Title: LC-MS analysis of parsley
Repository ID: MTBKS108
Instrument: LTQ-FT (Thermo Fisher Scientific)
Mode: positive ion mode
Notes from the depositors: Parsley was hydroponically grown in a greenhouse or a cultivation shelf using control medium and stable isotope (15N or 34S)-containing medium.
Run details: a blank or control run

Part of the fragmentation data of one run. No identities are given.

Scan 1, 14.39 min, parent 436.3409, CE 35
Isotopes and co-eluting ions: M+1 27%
391.008: 1.000
149.081: 0.026
278.900: 0.023
260.220: 0.022
391.785: 0.011

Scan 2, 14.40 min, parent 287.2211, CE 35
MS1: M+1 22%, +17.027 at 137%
269.047: 1.000
269.932: 0.535
174.983: 0.477
225.078: 0.376
222.962: 0.272
245.940: 0.243
199.087: 0.220
226.902: 0.196
133.103: 0.173
231.127: 0.147

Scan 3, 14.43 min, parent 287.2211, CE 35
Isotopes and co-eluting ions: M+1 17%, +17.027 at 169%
224.980: 1.000
269.170: 0.839
245.856: 0.722
198.982: 0.495
174.966: 0.420
223.012: 0.408
187.050: 0.360
124.923: 0.229
163.150: 0.186
241.302: 0.162

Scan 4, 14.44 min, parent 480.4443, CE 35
434.467: 1.000
230.199: 0.989
463.047: 0.672
446.168: 0.219
444.139: 0.203
477.119: 0.202
462.108: 0.171

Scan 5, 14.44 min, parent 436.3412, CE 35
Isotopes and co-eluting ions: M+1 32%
392.090: 1.000
390.959: 0.258
260.780: 0.081
396.053: 0.039
279.737: 0.031
325.157: 0.020
322.804: 0.017
420.138: 0.017
421.338: 0.013
318.917: 0.012

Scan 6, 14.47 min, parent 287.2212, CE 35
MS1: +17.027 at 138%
224.975: 1.000
269.265: 0.847
198.993: 0.452
187.015: 0.322
174.979: 0.284
222.940: 0.261
270.073: 0.243
229.192: 0.220
270.881: 0.210
111.005: 0.147

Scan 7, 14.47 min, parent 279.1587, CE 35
204.959: 1.000
149.011: 0.321
261.184: 0.140
167.013: 0.095
237.803: 0.086
202.992: 0.034
221.218: 0.032
247.112: 0.031
94.969: 0.028
201.070: 0.021

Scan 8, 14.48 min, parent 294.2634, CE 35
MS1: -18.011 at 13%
249.065: 1.000
252.969: 0.034
276.077: 0.015

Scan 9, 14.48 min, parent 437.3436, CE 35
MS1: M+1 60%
392.089: 1.000
391.071: 0.170
418.705: 0.091
419.721: 0.056
395.917: 0.024
422.022: 0.016
362.139: 0.015
402.065: 0.012
421.231: 0.011
373.992: 0.011

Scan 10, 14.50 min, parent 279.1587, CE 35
204.814: 1.000
148.963: 0.313
261.125: 0.141
237.944: 0.072
167.050: 0.046
236.149: 0.034
223.075: 0.029
237.248: 0.028
95.028: 0.022
251.074: 0.021

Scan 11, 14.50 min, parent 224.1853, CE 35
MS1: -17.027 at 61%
207.097: 1.000
182.933: 0.764
208.053: 0.166
205.891: 0.123
177.981: 0.067
191.949: 0.058
204.006: 0.018
210.040: 0.018
180.185: 0.014
174.052: 0.010

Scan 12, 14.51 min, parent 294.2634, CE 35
249.006: 1.000
276.019: 0.034
252.953: 0.027
172.946: 0.018
277.127: 0.015

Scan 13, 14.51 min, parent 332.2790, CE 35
313.923: 1.000
291.190: 0.504
273.017: 0.491
269.029: 0.431
315.131: 0.407
256.068: 0.321
300.056: 0.299
287.227: 0.275
260.000: 0.198
318.194: 0.173

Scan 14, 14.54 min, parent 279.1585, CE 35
205.000: 1.000
148.978: 0.325
237.885: 0.138
261.213: 0.137
167.010: 0.051
221.072: 0.041
243.192: 0.038
263.124: 0.030
201.078: 0.025
121.012: 0.024

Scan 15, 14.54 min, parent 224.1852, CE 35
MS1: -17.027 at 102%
207.139: 1.000
182.974: 0.894
208.175: 0.162
205.827: 0.139
177.819: 0.091
179.970: 0.039
200.931: 0.033
192.034: 0.024
203.914: 0.023
154.018: 0.012

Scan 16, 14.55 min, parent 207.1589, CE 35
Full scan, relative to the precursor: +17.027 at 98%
151.043: 1.000
133.033: 0.469
145.022: 0.396
88.942: 0.187
189.073: 0.082
177.021: 0.056
100.887: 0.042
192.982: 0.037
119.061: 0.027
123.114: 0.022

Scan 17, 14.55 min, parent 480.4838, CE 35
453.093: 1.000
461.952: 0.604
467.001: 0.504
317.063: 0.350
463.506: 0.349
450.682: 0.208
456.923: 0.172
348.973: 0.172

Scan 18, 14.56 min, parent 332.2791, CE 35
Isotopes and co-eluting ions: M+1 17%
313.990: 1.000
314.897: 0.462
290.984: 0.207
287.048: 0.186
272.242: 0.166
313.088: 0.158
253.900: 0.126
228.189: 0.078
223.247: 0.078
113.018: 0.071

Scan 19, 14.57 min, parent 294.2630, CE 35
249.030: 1.000
173.029: 0.030
252.929: 0.027
276.025: 0.023
253.816: 0.012
280.933: 0.011

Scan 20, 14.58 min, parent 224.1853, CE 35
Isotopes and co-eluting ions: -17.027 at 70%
207.029: 1.000
182.883: 0.869
208.058: 0.197
206.055: 0.165
178.034: 0.091
200.910: 0.047
193.057: 0.015
203.940: 0.014
195.982: 0.014
172.114: 0.014

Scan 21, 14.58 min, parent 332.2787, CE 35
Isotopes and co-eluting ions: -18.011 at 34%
313.830: 1.000
290.881: 0.470
314.894: 0.321
269.172: 0.198
141.162: 0.106
299.906: 0.080
297.270: 0.075
252.887: 0.057
283.012: 0.057
318.393: 0.051

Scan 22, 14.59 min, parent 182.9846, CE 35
141.947: 1.000
164.995: 0.027
123.046: 0.019
105.030: 0.013
159.919: 0.012

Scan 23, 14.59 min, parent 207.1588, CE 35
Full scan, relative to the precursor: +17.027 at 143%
151.028: 1.000
132.972: 0.599
145.048: 0.338
89.022: 0.232
189.112: 0.088
176.961: 0.078
161.009: 0.043
100.973: 0.033
195.123: 0.026
107.084: 0.024

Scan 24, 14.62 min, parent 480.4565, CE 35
439.725: 1.000
462.931: 0.809
461.815: 0.745
409.085: 0.607
341.159: 0.600
405.882: 0.470
345.690: 0.380
432.027: 0.359
445.370: 0.290
438.989: 0.245

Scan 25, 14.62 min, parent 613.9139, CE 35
595.729: 1.000
356.115: 0.779
588.661: 0.671
581.894: 0.583
481.929: 0.573
592.133: 0.571
357.016: 0.364
513.855: 0.272
484.276: 0.250
227.138: 0.248

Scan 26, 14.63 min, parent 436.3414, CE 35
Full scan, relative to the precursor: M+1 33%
392.050: 1.000
395.861: 0.111
419.211: 0.033
401.201: 0.031
421.156: 0.027
311.019: 0.024
279.949: 0.020
416.712: 0.018
408.974: 0.017
414.004: 0.017

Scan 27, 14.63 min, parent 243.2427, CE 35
198.082: 1.000
225.141: 0.525
171.040: 0.172
202.076: 0.169
227.054: 0.065
207.249: 0.054
168.935: 0.050
226.102: 0.047
196.967: 0.045
199.062: 0.038

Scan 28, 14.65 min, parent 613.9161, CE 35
574.158: 1.000
597.149: 0.431
595.754: 0.410
552.845: 0.398
366.985: 0.395
369.159: 0.289
359.027: 0.143
456.114: 0.130

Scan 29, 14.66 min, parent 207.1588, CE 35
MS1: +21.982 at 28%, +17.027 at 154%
151.077: 1.000
133.055: 0.522
145.017: 0.318
89.009: 0.221
189.007: 0.081
176.978: 0.050
192.975: 0.029
118.960: 0.028
160.966: 0.025
149.033: 0.018

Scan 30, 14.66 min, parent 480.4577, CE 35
462.998: 1.000
329.324: 0.304
460.887: 0.281
438.193: 0.206
381.044: 0.180
370.431: 0.131
448.042: 0.089
403.975: 0.074

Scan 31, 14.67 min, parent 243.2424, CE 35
198.209: 1.000
225.124: 0.589
226.917: 0.119
202.055: 0.108
211.005: 0.072
212.906: 0.064
207.142: 0.049
183.135: 0.049
197.167: 0.044
150.993: 0.028

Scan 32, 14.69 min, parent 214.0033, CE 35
172.960: 1.000
158.018: 0.138
196.148: 0.120
195.220: 0.077
87.977: 0.029
95.094: 0.027
101.958: 0.024
193.099: 0.020
153.160: 0.020
167.125: 0.019

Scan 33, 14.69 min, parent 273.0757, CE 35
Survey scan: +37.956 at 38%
254.889: 1.000
240.862: 0.703
148.971: 0.227
217.133: 0.139
203.112: 0.119
163.070: 0.115
177.033: 0.109
226.901: 0.088
201.041: 0.072
245.172: 0.070

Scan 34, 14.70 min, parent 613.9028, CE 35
568.236: 1.000
595.479: 0.430
515.725: 0.415
440.883: 0.372
414.856: 0.320
358.287: 0.301
270.816: 0.175

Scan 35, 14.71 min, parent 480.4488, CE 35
461.900: 1.000
462.784: 0.847
463.527: 0.494
447.686: 0.478
347.174: 0.431
381.773: 0.236
368.053: 0.221
296.946: 0.205
434.966: 0.204
391.730: 0.195

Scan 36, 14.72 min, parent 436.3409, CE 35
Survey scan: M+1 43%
391.204: 1.000
279.053: 0.036
261.067: 0.015
149.068: 0.012

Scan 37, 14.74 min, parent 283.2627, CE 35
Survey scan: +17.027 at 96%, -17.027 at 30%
265.215: 1.000
247.150: 0.540
94.935: 0.216
135.123: 0.210
177.106: 0.124
149.144: 0.119
121.139: 0.118
108.984: 0.111
199.055: 0.089
163.051: 0.085

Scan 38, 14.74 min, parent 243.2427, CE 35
198.162: 1.000
225.089: 0.957
197.151: 0.140
210.948: 0.108
135.026: 0.085
198.869: 0.070
182.915: 0.047
207.204: 0.037
141.968: 0.035
105.033: 0.035

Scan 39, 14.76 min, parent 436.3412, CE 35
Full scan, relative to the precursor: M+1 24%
391.017: 1.000
390.357: 0.104
148.935: 0.028
418.006: 0.017
279.307: 0.015
395.006: 0.014
166.977: 0.013
405.865: 0.012
260.328: 0.011
419.179: 0.011

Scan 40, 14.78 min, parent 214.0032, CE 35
172.944: 1.000
157.923: 0.286
196.077: 0.186
195.097: 0.146
177.029: 0.076
102.006: 0.059
95.012: 0.047
88.094: 0.043
197.114: 0.033
135.120: 0.016

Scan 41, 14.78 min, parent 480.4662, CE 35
462.961: 1.000
426.815: 0.717
461.137: 0.537
435.053: 0.511
464.197: 0.502
438.870: 0.425
442.177: 0.379
388.184: 0.189
420.794: 0.177
149.094: 0.132

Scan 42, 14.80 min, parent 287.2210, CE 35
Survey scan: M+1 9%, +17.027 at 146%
222.941: 1.000
269.245: 0.960
224.994: 0.884
245.940: 0.605
259.193: 0.594
270.962: 0.565
163.145: 0.461
187.102: 0.417
254.861: 0.415
245.133: 0.396

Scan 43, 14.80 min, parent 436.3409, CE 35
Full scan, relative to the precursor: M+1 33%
391.159: 1.000
279.097: 0.024
394.826: 0.024
281.899: 0.015
418.023: 0.011

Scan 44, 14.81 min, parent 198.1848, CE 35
96.882: 1.000
82.902: 0.919
120.997: 0.559
95.031: 0.522
106.952: 0.509
80.918: 0.505
68.916: 0.497
92.884: 0.472
110.970: 0.431
99.912: 0.391

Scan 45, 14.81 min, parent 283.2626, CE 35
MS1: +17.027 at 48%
265.174: 1.000
247.167: 0.489
94.936: 0.224
149.068: 0.202
109.059: 0.191
266.988: 0.170
135.044: 0.169
121.098: 0.140
163.002: 0.108
241.981: 0.096

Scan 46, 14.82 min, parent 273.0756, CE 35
255.099: 1.000
240.946: 0.901
163.103: 0.340
203.257: 0.174
256.140: 0.173
149.037: 0.112
109.022: 0.095
215.006: 0.094
105.053: 0.093
226.878: 0.088

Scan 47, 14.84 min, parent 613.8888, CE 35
521.662: 1.000
356.223: 0.878
597.389: 0.737
600.258: 0.440
598.726: 0.350
508.260: 0.322
299.708: 0.204

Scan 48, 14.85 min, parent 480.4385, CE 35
434.043: 1.000
461.873: 0.988
350.056: 0.779
369.223: 0.731
438.448: 0.722
416.730: 0.532
373.163: 0.407
435.063: 0.292
454.877: 0.291
439.440: 0.269

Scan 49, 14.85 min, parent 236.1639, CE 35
165.975: 1.000
150.980: 0.086
221.235: 0.021
180.090: 0.018

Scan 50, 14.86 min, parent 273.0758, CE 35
255.092: 1.000
240.823: 0.675
231.982: 0.174
203.249: 0.168
159.027: 0.162
177.024: 0.160
149.004: 0.149
163.161: 0.137
201.029: 0.132
231.039: 0.126

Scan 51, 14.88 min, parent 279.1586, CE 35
204.900: 1.000
148.984: 0.301
237.748: 0.141
261.184: 0.082
166.932: 0.067
243.050: 0.023
206.998: 0.017
255.028: 0.014
222.929: 0.014
251.046: 0.013

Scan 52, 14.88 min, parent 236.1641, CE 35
166.015: 1.000
151.058: 0.075
221.219: 0.031
180.094: 0.026
194.938: 0.014
179.071: 0.012
218.097: 0.011

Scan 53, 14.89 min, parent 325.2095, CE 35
269.120: 1.000
268.084: 0.482
307.022: 0.043
213.179: 0.034
280.159: 0.029
279.165: 0.029
283.885: 0.019
282.841: 0.010

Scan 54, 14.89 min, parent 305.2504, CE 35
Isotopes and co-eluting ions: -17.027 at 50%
287.772: 1.000
263.923: 0.844
259.103: 0.454
286.735: 0.294
273.173: 0.207
269.158: 0.112
281.818: 0.111
165.059: 0.101
248.071: 0.097
151.062: 0.085

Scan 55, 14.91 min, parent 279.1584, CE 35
204.910: 1.000
149.014: 0.263
261.111: 0.102
166.998: 0.061
221.229: 0.025
243.266: 0.024
235.054: 0.012
203.021: 0.011
255.742: 0.011

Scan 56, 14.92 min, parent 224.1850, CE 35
207.102: 1.000
182.825: 0.677
208.068: 0.141
206.194: 0.140
178.082: 0.059
200.923: 0.051
209.917: 0.027
196.039: 0.020
192.143: 0.014
176.821: 0.013

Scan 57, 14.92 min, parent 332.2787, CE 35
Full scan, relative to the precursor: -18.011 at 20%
314.058: 1.000
291.073: 0.685
315.123: 0.352
308.855: 0.159
286.149: 0.144
290.106: 0.131
223.219: 0.122
273.039: 0.111
170.944: 0.095
286.872: 0.080

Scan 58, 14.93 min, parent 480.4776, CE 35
439.097: 1.000
462.054: 0.648
338.168: 0.420
435.263: 0.362
314.068: 0.343
421.519: 0.227
417.801: 0.187
416.872: 0.168

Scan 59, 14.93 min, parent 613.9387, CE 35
578.458: 1.000
585.657: 0.677
604.118: 0.347
577.834: 0.331
271.090: 0.313

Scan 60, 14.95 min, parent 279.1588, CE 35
204.816: 1.000
148.989: 0.256
237.897: 0.227
260.928: 0.094
166.950: 0.053
237.016: 0.040
223.008: 0.038
201.003: 0.028
221.087: 0.027
234.993: 0.016
